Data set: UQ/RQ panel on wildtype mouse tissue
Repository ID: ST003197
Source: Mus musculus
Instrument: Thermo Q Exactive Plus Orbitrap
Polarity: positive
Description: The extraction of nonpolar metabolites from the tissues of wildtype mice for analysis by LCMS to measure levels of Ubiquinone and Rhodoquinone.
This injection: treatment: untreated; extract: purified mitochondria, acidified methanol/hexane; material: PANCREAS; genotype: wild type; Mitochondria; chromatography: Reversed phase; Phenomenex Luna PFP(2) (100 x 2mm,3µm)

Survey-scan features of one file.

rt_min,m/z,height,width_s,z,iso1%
9.71,823.455,4.1e4,2,-,-
9.71,622.750,4.0e4,1,-,-
9.71,621.757,3.9e4,2,-,-
9.71,882.016,3.6e4,1,-,-
9.71,965.583,3.4e4,2,-,-
9.71,611.721,3.4e4,2,-,-
9.71,932.486,3.4e4,1,-,-
9.71,933.540,2.9e4,2,-,-
9.71,870.005,2.9e4,1,-,-
9.71,613.714,2.5e4,2,-,-
9.71,843.483,2.4e4,1,2,74
9.71,726.536,2.3e4,3,-,-
9.71,707.364,2.1e4,7,-,-
9.72,890.507,7.6e4,2,-,-
9.72,632.774,6.3e4,2,1,49
9.72,882.501,5.6e4,2,-,-
9.72,718.539,4.6e4,2,-,-
9.72,952.773,4.1e4,7,-,-
9.72,815.520,3.7e4,2,-,-
9.72,648.677,3.2e4,2,-,-
9.72,647.679,2.9e4,1,-,-
9.72,630.778,2.5e4,2,-,-
9.72,857.001,2.5e4,2,-,-
9.72,612.715,2.5e4,2,-,-
9.72,677.687,2.2e4,1,-,-
9.72,895.487,4.6e4,1,-,-
9.72,663.338,3.9e4,7,-,-
9.72,962.588,3.8e4,1,-,-
9.72,623.744,3.0e4,2,-,-
9.72,624.737,2.7e4,1,-,-
9.72,648.686,2.5e4,1,-,-
9.72,631.780,5.5e4,1,-,-
9.72,939.533,3.2e4,1,-,-
9.72,987.427,2.8e4,3,-,-
9.72,950.407,2.8e4,1,-,-
9.72,873.001,2.2e4,2,-,-
9.72,601.516,2.4e4,1,-,-
9.72,691.730,2.1e4,1,-,-
9.73,874.486,5.2e4,1,2,62
9.73,921.537,4.1e4,1,-,-
